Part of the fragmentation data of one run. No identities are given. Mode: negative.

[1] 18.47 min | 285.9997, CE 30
59.014	100
169.014	13
212.141	14
220.008	14

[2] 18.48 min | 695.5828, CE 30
98.956	22
153.813	20
172.815	23
207.904	24
210.264	21
283.265	50
494.676	21
635.620	100

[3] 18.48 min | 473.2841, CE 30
59.014	34
112.108	7
143.073	8
166.046	7
248.945	8
286.773	6
331.752	7
473.281	100

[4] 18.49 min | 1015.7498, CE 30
112.109	15
269.249	28
283.269	14
301.217	100
408.861	14
426.954	15

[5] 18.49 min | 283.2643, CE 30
283.197	1
283.264	100
283.347	1

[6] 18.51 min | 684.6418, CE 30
431.558	100

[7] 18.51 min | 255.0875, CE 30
173.045	100

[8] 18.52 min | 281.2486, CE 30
281.141	1
281.183	1
281.249	100
281.331	1

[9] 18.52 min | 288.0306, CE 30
59.014	100
185.963	5
203.973	12
227.973	14
227.999	1
228.980	5

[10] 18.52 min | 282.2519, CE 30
53.710	6
106.502	6
149.366	6
154.341	6
155.373	6
156.096	7
282.253	100

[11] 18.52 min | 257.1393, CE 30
59.014	36
87.009	47
97.066	27
116.011	29
145.906	26
153.092	34
155.071	37
257.141	100

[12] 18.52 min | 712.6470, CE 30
179.023	4
635.623	5
652.619	7
653.628	100
654.627	9

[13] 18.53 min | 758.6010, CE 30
121.029	10
152.996	18
263.765	6
275.203	16
277.218	24
279.236	6
283.266	23
284.268	21
285.272	20
303.233	100
304.237	21
305.249	18
423.984	5
443.855	7
529.459	6

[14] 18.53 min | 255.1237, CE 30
255.124	1
255.162	1
255.198	7
255.233	100
255.259	2

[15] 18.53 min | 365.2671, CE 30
232.053	11
278.967	12
283.264	100
365.265	16

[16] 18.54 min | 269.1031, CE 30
59.014	100
62.980	67
64.087	64
72.993	67

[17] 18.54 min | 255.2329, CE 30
173.045	1
255.233	100

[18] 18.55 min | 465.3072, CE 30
59.014	100
61.988	15
123.014	6
405.288	32

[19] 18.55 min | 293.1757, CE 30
61.988	31
193.159	100
246.091	19
249.186	48
293.178	63

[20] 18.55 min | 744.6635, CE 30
80.917	100
83.562	79
91.680	77
138.627	85
589.348	81

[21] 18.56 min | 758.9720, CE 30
92.975	9
97.119	9
97.127	9
111.104	9
121.030	27
122.034	14
129.929	9
152.996	24
180.969	10
207.100	10
275.204	12
277.218	33
283.264	16
284.269	33
285.271	15
303.233	100
304.239	21
305.249	21

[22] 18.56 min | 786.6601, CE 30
121.029	100
254.249	3
284.260	3
351.365	4
422.398	5
438.394	3
591.601	2
616.603	4
646.615	3
664.478	3
664.625	91
665.628	8

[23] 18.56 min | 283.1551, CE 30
283.157	1
283.198	1
283.264	100

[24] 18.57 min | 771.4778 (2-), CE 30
152.996	9
179.345	1
221.113	1
259.245	2
303.195	1
303.233	100
304.236	14
439.226	11
440.228	2
440.845	1
1239.727	2

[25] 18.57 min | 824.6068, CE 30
97.066	4
98.939	1
100.934	100
101.025	2
101.934	3
115.921	2
158.975	72
159.031	2
159.066	5
159.977	2
792.841	1

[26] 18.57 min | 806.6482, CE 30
141.017	100
434.456	2
537.923	2
664.631	3

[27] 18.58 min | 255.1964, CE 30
223.983	7
255.198	100

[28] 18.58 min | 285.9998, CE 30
51.929	14
59.014	100
130.841	15
249.975	15

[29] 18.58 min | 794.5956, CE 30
85.065	5
90.016	4
100.933	59
128.839	3
129.019	7
129.057	9
158.975	43
167.035	7
181.051	5
217.099	4
220.074	24
235.098	51
297.086	4
303.161	10
445.529	4
474.340	4
621.330	4
664.617	4
752.383	4
765.584	100
780.606	86

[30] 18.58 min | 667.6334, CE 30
116.884	3
253.216	3
254.222	4
256.256	3
352.367	3
353.369	4
381.383	2
382.380	5
399.375	3
405.035	2
424.413	8
425.417	15
436.417	3
437.420	6
440.406	3
607.586	3
619.613	8
631.622	3
636.897	2
649.629	5
667.637	100

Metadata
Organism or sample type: Caenorhabditis elegans
Acquired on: Thermo Orbitrap ID-X Tribrid
This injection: medium: NGM plates with OP50, 51 mM NaCl; time: day 1 adult; method: negative mode lipidomics, C18; genotype: wild type; material: whole worms (day 1 adults); chromatography: Reversed phase; Thermo Accucore Vanquish C18+ UHPLC (100 x 2.1mm, 1.5um)
Study: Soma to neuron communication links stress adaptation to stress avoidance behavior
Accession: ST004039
